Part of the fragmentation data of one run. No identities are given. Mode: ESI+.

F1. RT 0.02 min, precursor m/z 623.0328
strong (>30%): 477.9898 540.0059 623.0341
medium (5-30%): 289.9429 331.9543 351.9600 353.9539 373.9642 393.9706 413.9762 415.9725 455.9879 457.9821 475.9960 541.0073 558.0167
weak (<5%): 125.9974 291.9376 333.9506 354.9449 395.9651 478.9779

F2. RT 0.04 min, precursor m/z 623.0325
strong (>30%): 477.9893 540.0056 558.0150 623.0323
medium (5-30%): 269.9379 289.9424 331.9538 351.9616 353.9589 393.9700 413.9777 415.9712 455.9862 457.9833 475.9932 478.9901 541.0119
weak (<5%): 291.9352 333.9491 352.9448 395.9695 559.0252

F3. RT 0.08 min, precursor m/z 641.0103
strong (>30%): 602.0198
medium (5-30%): 270.9819 339.1434 367.0158 517.9633 518.0164 552.1370 603.0294

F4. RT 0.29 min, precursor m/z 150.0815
strong (>30%): 150.0811
medium (5-30%): 96.0626 106.0435 107.0465 108.0508 109.0592 110.9816 121.0507 123.0727 129.0308 133.0520 135.0599 136.0602 137.0467 147.0042 148.0651
weak (<5%): 98.9705 110.0439 128.9838 146.0318

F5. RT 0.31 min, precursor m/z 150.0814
strong (>30%): 108.0499 150.0808
medium (5-30%): 96.0391 96.0523 96.0685 102.9238 106.0466 109.0428 109.0584 112.0562 119.0412 123.0684 124.0538 124.0707 133.0388 133.0572 135.0587 136.0558 146.0350 147.0061 148.0592

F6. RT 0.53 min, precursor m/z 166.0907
strong (>30%): 103.0610 120.0876
medium (5-30%): 96.0438 102.0499 120.0589 121.0875 124.0876 149.0490

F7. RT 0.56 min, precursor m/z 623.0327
strong (>30%): 477.9865 540.0052 558.0170 623.0320
medium (5-30%): 287.9458 289.9449 331.9552 351.9550 353.9558 393.9698 395.9678 413.9774 415.9731 455.9862 457.9872 475.9932 478.9935 541.0120
weak (<5%): 269.9360 290.9254 291.9406 352.9486

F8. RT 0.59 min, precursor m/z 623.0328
strong (>30%): 477.9897 540.0047 558.0158 623.0326
medium (5-30%): 289.9445 331.9557 333.9484 351.9571 353.9571 393.9698 395.9627 413.9756 415.9706 455.9863 457.9857 475.9913 478.9840 541.0093 559.0143
weak (<5%): 269.9363 290.9294 309.9540

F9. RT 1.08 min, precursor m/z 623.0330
strong (>30%): 475.9957 477.9911 540.0062 558.0167 623.0335
medium (5-30%): 125.9956 289.9448 329.9617 331.9547 351.9614 393.9690 395.9658 413.9771 415.9713 455.9861 457.9829 541.0083
weak (<5%): 269.9393 287.9493 291.9416 353.9538 478.9907

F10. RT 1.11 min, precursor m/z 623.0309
strong (>30%): 477.9891 540.0062 558.0189 623.0320
medium (5-30%): 269.9364 289.9416 331.9526 351.9604 353.9542 393.9697 413.9772 415.9715 455.9861 457.9834 475.9908 541.0067
weak (<5%): 125.9979 290.9306 373.9655 395.9669 478.9866 559.0142

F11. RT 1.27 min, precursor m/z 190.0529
strong (>30%): 162.0609
medium (5-30%): 116.0571 130.0713 144.0493 144.9672 172.9586

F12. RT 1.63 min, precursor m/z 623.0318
strong (>30%): 477.9911 540.0063 558.0172 623.0322
medium (5-30%): 289.9453 290.9264 331.9547 351.9584 393.9694 413.9739 415.9752 455.9867 457.9832 475.9953 541.0135
weak (<5%): 245.9385 269.9359 274.9325 287.9452 329.9584 353.9561 373.9577

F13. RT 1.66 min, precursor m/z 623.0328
strong (>30%): 477.9875 540.0062 558.0177 623.0333
medium (5-30%): 289.9413 331.9563 351.9614 393.9714 413.9762 415.9727 455.9883 457.9842 475.9925 478.9844 541.0092
weak (<5%): 269.9431 287.9478 290.9293 291.9451 352.9477 373.9621 395.9673

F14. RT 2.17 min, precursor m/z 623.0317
strong (>30%): 477.9906 540.0070 558.0148 623.0319
medium (5-30%): 287.9484 289.9470 290.9279 291.9415 331.9524 351.9604 373.9674 393.9690 413.9775 415.9731 455.9854 475.9955 478.9932 541.0069
weak (<5%): 353.9558 395.9671 457.9823 559.0264

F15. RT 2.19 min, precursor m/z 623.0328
strong (>30%): 477.9893 540.0052 558.0196 623.0314
medium (5-30%): 289.9425 331.9553 351.9597 353.9537 393.9707 413.9749 415.9719 455.9887 457.9855 475.9957 541.0099
weak (<5%): 287.9452 290.9296 329.9547 333.9543 373.9645 478.9893 539.8689

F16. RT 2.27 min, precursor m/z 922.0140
strong (>30%): 922.0150
medium (5-30%): 247.0901 301.1402 389.1424 677.9763

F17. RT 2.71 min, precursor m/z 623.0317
strong (>30%): 477.9886 540.0062 558.0178 623.0315
medium (5-30%): 289.9435 331.9519 351.9593 353.9604 393.9688 413.9763 415.9706 455.9828 457.9838 475.9938 541.0110
weak (<5%): 269.9393 290.9338 291.9416 311.9496 333.9523 373.9661 478.9849

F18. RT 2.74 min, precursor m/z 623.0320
strong (>30%): 477.9894 540.0061 558.0179 623.0325
medium (5-30%): 125.9958 287.9483 289.9444 331.9567 351.9580 353.9520 393.9698 395.9682 413.9740 415.9709 455.9875 457.9863 475.9929 541.0047 559.0217
weak (<5%): 245.9383 329.9572 478.9820

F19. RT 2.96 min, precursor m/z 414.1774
strong (>30%): 114.0713
medium (5-30%): 114.0488 115.0808 121.0961 177.0389 201.1682 211.0610 220.0961 227.0838 255.0308 255.1120 279.1059 285.9740 301.0847 301.1194 328.8136 339.2240 397.2599

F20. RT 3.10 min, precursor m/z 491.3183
strong (>30%): 114.0738 131.0966 213.0727 213.1441 331.2094 372.1714 449.3107 450.3428

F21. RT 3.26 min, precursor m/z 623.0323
strong (>30%): 477.9874 540.0051 558.0178 623.0319
medium (5-30%): 287.9488 289.9448 331.9553 351.9584 393.9673 413.9795 415.9737 455.9878 457.9825 475.9954 478.9861 541.0067
weak (<5%): 269.9381 290.9297 291.9416 311.9514 373.9661 559.0228

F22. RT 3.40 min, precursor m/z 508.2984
strong (>30%): 508.2982
medium (5-30%): 197.1581 213.1611 215.0434 273.0947 277.1116 307.0754 317.0399 362.2522 378.1897 380.2633 382.2562
weak (<5%): 396.0870

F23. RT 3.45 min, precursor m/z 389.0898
strong (>30%): 199.0787 211.0616 217.0878 231.1035 235.0977 263.1310 291.1211
medium (5-30%): 143.0918 189.0783 196.0382 197.0869 203.1143 227.0735 232.1090 247.1019 249.1054 259.1015 260.0987 262.1296 264.1412 273.1050 327.0792

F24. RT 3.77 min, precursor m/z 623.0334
strong (>30%): 477.9884 540.0067 558.0153 623.0317
medium (5-30%): 289.9455 291.9393 331.9531 351.9597 353.9557 393.9711 413.9769 415.9743 455.9879 457.9868 475.9918 541.0104
weak (<5%): 287.9496 309.9519 329.9579 373.9608 414.9651 559.0176

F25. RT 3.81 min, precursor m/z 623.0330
strong (>30%): 477.9915 540.0055 558.0192 623.0327
medium (5-30%): 289.9459 331.9550 351.9588 393.9728 395.9711 413.9743 415.9734 455.9846 457.9868 475.9919 541.0120
weak (<5%): 269.9400 287.9492 290.9241 291.9380 311.9476 373.9586 559.0225

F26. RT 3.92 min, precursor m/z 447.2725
strong (>30%): 411.2907 447.2674
medium (5-30%): 117.0764 141.0964 145.1058 157.1003 159.1148 161.1434 167.1005 183.1168 197.1370 201.1671 213.1672 239.1797 251.1799 253.1980 353.2437 399.2814 412.3000 429.2738 429.3070 445.2604

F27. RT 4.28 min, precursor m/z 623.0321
strong (>30%): 477.9897 540.0052 558.0163 623.0314
medium (5-30%): 289.9441 331.9535 351.9595 353.9566 393.9714 413.9749 415.9695 455.9868 457.9840 475.9940 541.0092
weak (<5%): 269.9392 290.9273 291.9416 333.9498 395.9648 478.9790 559.0190

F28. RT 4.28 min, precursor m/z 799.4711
strong (>30%): 417.3347
medium (5-30%): 399.3239 418.3375 419.3442 497.2910
weak (<5%): 400.3282 435.3446 498.2944

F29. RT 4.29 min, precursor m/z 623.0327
strong (>30%): 477.9903 540.0062 558.0184 623.0300
medium (5-30%): 289.9432 331.9539 351.9599 353.9578 393.9705 413.9763 415.9729 455.9864 457.9834 475.9928 478.9875 541.0099
weak (<5%): 125.9968 269.9383 287.9508 290.9291 291.9390 333.9504

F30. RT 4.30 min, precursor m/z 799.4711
strong (>30%): 417.3344 418.3389
medium (5-30%): 399.3243 497.2924
weak (<5%): 400.3288 419.3399 435.3449 498.2961

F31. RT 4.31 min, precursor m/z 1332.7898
strong (>30%): 417.3327 497.2934 498.2959 985.6724
medium (5-30%): 399.3258 418.3398 435.3139 435.3477 453.3475 499.2834 905.7058 906.7240 949.6379 967.6580 968.6649 986.6763 987.6776 1065.6270 1066.5834 1066.6399 1067.6205
weak (<5%): 419.3409

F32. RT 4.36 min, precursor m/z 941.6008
strong (>30%): 417.3338 497.2914
medium (5-30%): 337.2218 355.2681 356.2628 373.2669 397.3076 399.3259 415.3198 416.3112 418.3444 433.3256 434.3296 479.2805
weak (<5%): 253.2016 355.2244 371.1823 400.2858 415.2455 417.2274 419.3395 466.2014

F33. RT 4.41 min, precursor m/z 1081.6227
strong (>30%): 415.3188 433.3298 434.3341 451.3399
medium (5-30%): 397.3086 399.3264 416.3224 417.3346 435.3394 452.3462 469.3509 473.3221 495.2764 497.2895 513.2866 514.2936 531.2983
weak (<5%): 379.2956 398.3142 418.3346 520.3104 919.6961

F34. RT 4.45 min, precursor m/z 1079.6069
strong (>30%): 417.3340 418.3373 433.3294
medium (5-30%): 397.3098 399.3235 415.3197 416.3234 419.3437 431.3195 434.3334 435.3443 453.3559 475.3375 476.3415 495.2762 497.2914 498.2964 513.2863 514.2895 520.3110 538.3209
weak (<5%): 555.2963

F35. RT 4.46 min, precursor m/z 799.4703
strong (>30%): 417.3347
medium (5-30%): 399.3247 400.3281 418.3384 419.3418 497.2909 498.2946
weak (<5%): 415.3179 435.3461

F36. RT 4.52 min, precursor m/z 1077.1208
strong (>30%): 417.3357 475.3399 497.2921 985.6690
medium (5-30%): 399.3226 418.3384 435.3456 470.3842 476.3414 498.2992 550.3432 555.2984 905.7161 967.6592 968.6664 986.6707 987.6698 1007.6516 1008.6519 1009.6617 1065.6312 1066.6324

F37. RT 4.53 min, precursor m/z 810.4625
strong (>30%): 417.3343 475.3388
medium (5-30%): 399.3252 418.3384 419.3374 435.3453 470.3850 476.3419 497.2905 555.2953
weak (<5%): 400.3316 433.3278 453.3509 457.3304 471.3863 477.3440 498.2896 550.3431 556.2982

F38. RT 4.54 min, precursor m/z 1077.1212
strong (>30%): 417.3356 475.3384 497.2904 985.6711 1007.6525
medium (5-30%): 399.3226 418.3377 435.3466 470.3822 476.3428 498.2922 550.3406 555.2970 556.3003 905.7125 967.6572 968.6647 986.6755 987.6761 1008.6511 1009.6565 1065.6221

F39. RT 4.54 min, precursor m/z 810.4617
strong (>30%): 417.3347 475.3381
medium (5-30%): 399.3249 418.3373 419.3376 435.3471 470.3822 476.3415 497.2931 498.3009 555.2963
weak (<5%): 400.3303 433.3285 453.3595 457.3234 458.3306 471.3896 475.2203 477.3441 479.2798 499.2998 556.3004

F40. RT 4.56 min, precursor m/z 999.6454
strong (>30%): 417.3348 431.3134
medium (5-30%): 399.3233 400.3271 413.3018 414.3073 418.3388 432.3174 497.2935
weak (<5%): 157.0894 253.2013 369.3143 381.3130 395.2976 419.3371 433.3210 435.3471 449.3202 453.3546 479.2757 498.3003

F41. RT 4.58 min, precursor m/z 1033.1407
strong (>30%): 417.3357 418.3365 431.3137 497.2928
medium (5-30%): 399.3245 413.3035 419.3394 432.3168 435.3436 498.2993 919.6920 985.6775 986.6679
weak (<5%): 449.3250 453.3588 467.3293 479.2785 499.2903 905.7209 920.6921 967.6663 985.6014

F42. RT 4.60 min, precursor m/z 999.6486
strong (>30%): 417.3351 418.3414 431.3125
medium (5-30%): 395.2961 399.3271 400.3286 413.3043 414.3082 432.3214 433.3337 435.3414 497.2892 498.2985
weak (<5%): 157.0926 254.2025 373.2680 393.2881 415.2942 419.3486 429.3047 453.3481 467.3354

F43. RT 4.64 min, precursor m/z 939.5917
strong (>30%): 417.3351
medium (5-30%): 399.3251 400.3300 418.3398 497.2932
weak (<5%): 353.2483 371.2548 381.3119 419.3409 479.2792 498.2954

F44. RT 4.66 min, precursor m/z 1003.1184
strong (>30%): 417.3344 418.3369 497.2913
medium (5-30%): 399.3234 413.3053 431.3149 432.3221 435.3459 498.2939 499.2974 985.6561
weak (<5%): 389.2682 400.3299 407.2743 414.2976 419.3490 449.3257 453.3564 479.2821 515.3058 906.7041 986.6741

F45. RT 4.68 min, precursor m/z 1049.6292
strong (>30%): 417.3351 418.3394
medium (5-30%): 399.3259 400.3263 401.3424 481.2978 482.2998 497.2918 498.2956
weak (<5%): 381.3168 402.3409 419.3431 435.3484 463.2860 479.2765 483.3003 499.2841

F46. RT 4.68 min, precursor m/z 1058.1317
strong (>30%): 417.3356 497.2922
medium (5-30%): 399.3251 401.3392 418.3381 419.3392 435.3475 453.3552 481.2976 482.3045 498.2953 969.6713 985.6633 986.6754
weak (<5%): 436.3488 479.2870 499.2869 515.3036 905.7191 951.6566 967.6428 970.6880

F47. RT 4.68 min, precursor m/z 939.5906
strong (>30%): 417.3355 418.3394
medium (5-30%): 353.2468 371.2586 389.2705 399.3258 400.3311 407.2805 497.2941
weak (<5%): 354.2499 372.2625 381.3147 408.2841 419.3362 479.2840 498.2956

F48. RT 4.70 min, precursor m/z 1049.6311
strong (>30%): 417.3345 418.3364
medium (5-30%): 399.3268 400.3266 401.3417 481.2968 482.3018 497.2922 498.2942
weak (<5%): 402.3439 419.3427 435.3463 463.2918 479.2822 499.2936

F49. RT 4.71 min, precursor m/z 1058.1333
strong (>30%): 417.3347 497.2918
medium (5-30%): 399.3239 418.3375 419.3408 435.3458 453.3575 481.2976 482.3046 498.2971 499.2919 969.6660 985.6632 986.6693
weak (<5%): 400.3263 401.3346 436.3527 479.2824 515.3037 905.7082 951.6692 967.6539

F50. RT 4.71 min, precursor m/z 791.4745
strong (>30%): 417.3352 418.3395
medium (5-30%): 399.3237 401.3390 402.3480 419.3432 481.2965 482.3021 497.2924 498.2963
weak (<5%): 381.3171 400.3289 435.3465 463.2936 479.2868 483.2885 499.2989

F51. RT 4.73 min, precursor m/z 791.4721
strong (>30%): 417.3357 418.3390
medium (5-30%): 399.3239 400.3271 401.3371 402.3430 419.3408 481.2977 482.2989 497.2905 498.2954
weak (<5%): 403.3434 433.3350 435.3409 463.2868 479.2839 483.2970 499.2914

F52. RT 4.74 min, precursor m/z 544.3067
strong (>30%): 399.3253 417.3335 418.3362 475.3372
medium (5-30%): 159.1202 379.2960 381.3149 400.3290 419.3405 457.3235 476.3391 477.3450 497.2865 504.3116 505.3148
weak (<5%): 145.1054 161.1355 253.1905 291.2337 382.3194 400.2736 522.3233

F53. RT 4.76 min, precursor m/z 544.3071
strong (>30%): 399.3240 417.3356 475.3377
medium (5-30%): 213.1638 253.1972 291.2332 379.2932 381.3121 400.3260 418.3369 457.3282 476.3416 504.3170 505.3185 506.3169
weak (<5%): 145.1050 159.1203 271.2085 419.3416 477.3443 504.2533 505.2946

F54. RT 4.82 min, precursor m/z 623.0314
strong (>30%): 477.9893 540.0054 558.0168 623.0323
medium (5-30%): 289.9449 331.9544 351.9597 393.9696 413.9767 415.9736 455.9853 457.9837 475.9944 478.9915 541.0113
weak (<5%): 269.9388 274.9320 311.9479 329.9568 353.9545 395.9645 559.0197

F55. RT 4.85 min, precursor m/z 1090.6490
strong (>30%): 504.3137 505.3163 522.3235
medium (5-30%): 475.3372 506.3150 523.3247 524.3273 540.3344 541.3373 558.3465 580.3312
weak (<5%): 379.2991 417.3348 476.3443 497.2930 542.3399 555.2931 559.3455 560.3466 581.3259

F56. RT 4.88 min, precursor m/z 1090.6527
strong (>30%): 504.3124 505.3170 522.3243
medium (5-30%): 475.3349 506.3178 523.3248 524.3293 540.3357 541.3338 558.3448 559.3464 580.3309
weak (<5%): 379.2958 417.3383 476.3351 542.3407 581.3274

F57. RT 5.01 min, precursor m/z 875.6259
strong (>30%): 413.3041 431.3134
medium (5-30%): 355.2574 356.2664 373.2711 374.2758 395.2935 414.3092 432.3153
weak (<5%): 157.0957 253.1942 279.2058 285.1796 337.2478 395.2464 411.2812 415.3143 433.3237 449.3265 489.3025

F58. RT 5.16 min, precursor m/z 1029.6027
strong (>30%): 417.3345
medium (5-30%): 381.3145 399.3236 400.3294 418.3378 497.2910
weak (<5%): 401.3382 415.3174 419.3400 435.3431 498.2974

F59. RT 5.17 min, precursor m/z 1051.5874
strong (>30%): 417.3348 457.3275 459.3434
medium (5-30%): 383.3326 399.3259 400.3294 401.3355 418.3399 419.3465 439.3189 441.3306 442.3325 454.3819 455.3001 458.3303 460.3509 481.3014 497.2928 498.2880 537.2741 539.2963
weak (<5%): 440.3257

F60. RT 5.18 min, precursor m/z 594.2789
strong (>30%): 553.2458 554.2520 555.2562 571.2634 573.2845 589.2743
medium (5-30%): 457.3297 473.2910 496.3145 535.2089 535.2336 537.2511 553.1075 553.1665 571.1565 572.2023 572.2559 574.2759 575.2590 590.2575 591.2680 592.2883

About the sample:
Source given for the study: animalia
Acquired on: maXis
Preparation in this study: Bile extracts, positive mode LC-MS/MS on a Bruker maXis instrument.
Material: bile
Method: positive mode LC-MS/MS, maXis
Data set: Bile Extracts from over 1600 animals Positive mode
